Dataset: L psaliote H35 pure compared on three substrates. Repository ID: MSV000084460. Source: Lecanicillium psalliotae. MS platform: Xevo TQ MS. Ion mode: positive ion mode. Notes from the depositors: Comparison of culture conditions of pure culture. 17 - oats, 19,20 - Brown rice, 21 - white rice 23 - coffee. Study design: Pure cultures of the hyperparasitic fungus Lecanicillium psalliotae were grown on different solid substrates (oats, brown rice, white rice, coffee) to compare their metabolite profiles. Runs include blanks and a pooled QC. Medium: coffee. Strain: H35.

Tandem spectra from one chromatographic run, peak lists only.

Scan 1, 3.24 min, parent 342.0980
281.1135, 223
282.1065, 268
284.1288, 368
295.0601, 319
296.1267, 284
297.0350, 276
298.1036, 315
310.1149, 262
323.1109, 363
323.1382, 343
324.0858, 351
324.1209, 999
325.1232, 267
326.1079, 514
326.1383, 722
327.1056, 411
328.1187, 242
342.1000, 882

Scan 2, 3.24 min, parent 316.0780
244.0974, 213
244.1296, 190
258.0730, 199
258.1119, 358
260.0899, 206
270.1109, 265
272.1306, 265
286.1090, 611
287.1057, 233
297.1159, 276
298.1081, 999
298.1416, 427
299.0908, 182
299.1193, 271
300.0890, 247
300.1246, 565
301.1238, 223
316.0820, 408

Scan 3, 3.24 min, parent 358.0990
279.0901, 256
296.1010, 251
298.1414, 234
299.1399, 231
313.1191, 397
314.1365, 254
316.1214, 374
339.1318, 256
340.0836, 326
340.1211, 870
340.1603, 671
341.1170, 276
341.1562, 591
342.0845, 325
342.1337, 999
342.1748, 354
343.1599, 316
344.1455, 482

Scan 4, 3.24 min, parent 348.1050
216.0951, 343
243.1109, 339
246.0797, 357
270.1052, 365
288.0837, 368
288.1192, 758
289.1230, 443
306.1167, 440
306.1344, 590
316.1184, 546
322.1019, 366
330.1017, 572
330.1281, 999
330.1483, 640
331.1273, 598
332.1152, 696
332.1377, 341
334.1158, 805

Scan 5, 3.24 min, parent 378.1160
218.0961, 595
241.1171, 517
256.0953, 606
272.1279, 543
335.1414, 689
336.1192, 682
336.1537, 566
337.1615, 533
359.1480, 563
360.1263, 686
360.1479, 999
361.1042, 552
361.1252, 698
362.1030, 807
362.1275, 845
362.1645, 547
363.1403, 947
364.1170, 799

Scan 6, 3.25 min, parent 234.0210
133.0825, 191
138.0601, 213
146.0576, 191
160.0766, 256
162.0563, 186
175.0654, 233
188.0731, 275
189.0589, 231
190.0912, 408
191.1225, 264
193.0495, 511
195.0885, 999
205.0552, 212
206.0805, 230
209.0607, 216
215.0831, 351
216.1044, 176
218.0816, 465

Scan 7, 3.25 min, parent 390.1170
267.0773, 471
329.1155, 576
330.1263, 374
333.1240, 406
344.1524, 753
346.1354, 384
347.1402, 424
349.9985, 393
371.1105, 459
372.1019, 402
372.1324, 999
372.1557, 462
373.1297, 417
374.1104, 985
374.1466, 464
374.1952, 447
375.1063, 452
375.1416, 915

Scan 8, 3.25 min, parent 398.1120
163.0385, 116
236.1055, 132
338.2119, 145
339.1389, 156
340.1595, 115
355.1385, 95
369.1417, 116
379.1655, 113
380.1066, 110
380.1231, 119
380.1629, 246
380.1810, 124
381.1076, 158
381.1484, 229
382.1310, 999
382.1668, 200
383.1247, 111
383.1451, 198

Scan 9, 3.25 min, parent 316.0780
216.1040, 278
230.0868, 285
256.0948, 281
258.1147, 767
269.0937, 286
272.0873, 256
272.1299, 265
273.1297, 267
274.1073, 631
286.1036, 616
297.0897, 420
297.1175, 290
298.1087, 999
298.1479, 792
299.0971, 399
299.1305, 312
300.0915, 257
300.1251, 707

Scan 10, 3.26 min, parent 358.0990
274.1035, 265
298.1064, 282
300.1162, 544
313.1274, 306
314.1384, 314
318.1264, 261
328.1158, 463
339.1351, 447
340.1174, 999
340.1452, 624
341.1116, 274
341.1321, 521
341.1556, 304
342.0843, 258
342.1362, 806
343.1185, 372
343.1428, 304
344.1535, 341

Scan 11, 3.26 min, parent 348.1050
228.1049, 498
286.0654, 620
288.1364, 674
306.1153, 548
306.1320, 498
308.1345, 700
309.0374, 646
313.1356, 606
322.1236, 512
329.1225, 730
330.0988, 523
330.1201, 714
330.1409, 999
332.1269, 741
332.1444, 789
333.0969, 512
333.1262, 519
334.1010, 578

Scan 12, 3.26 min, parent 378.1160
244.0983, 513
258.1126, 485
317.0932, 540
319.1044, 544
320.1244, 678
334.1463, 596
335.1457, 476
342.1209, 500
349.1282, 487
352.1300, 845
360.1638, 668
361.1165, 866
362.0911, 602
362.1161, 828
362.1400, 999
363.1325, 666
363.1551, 473
364.1271, 982
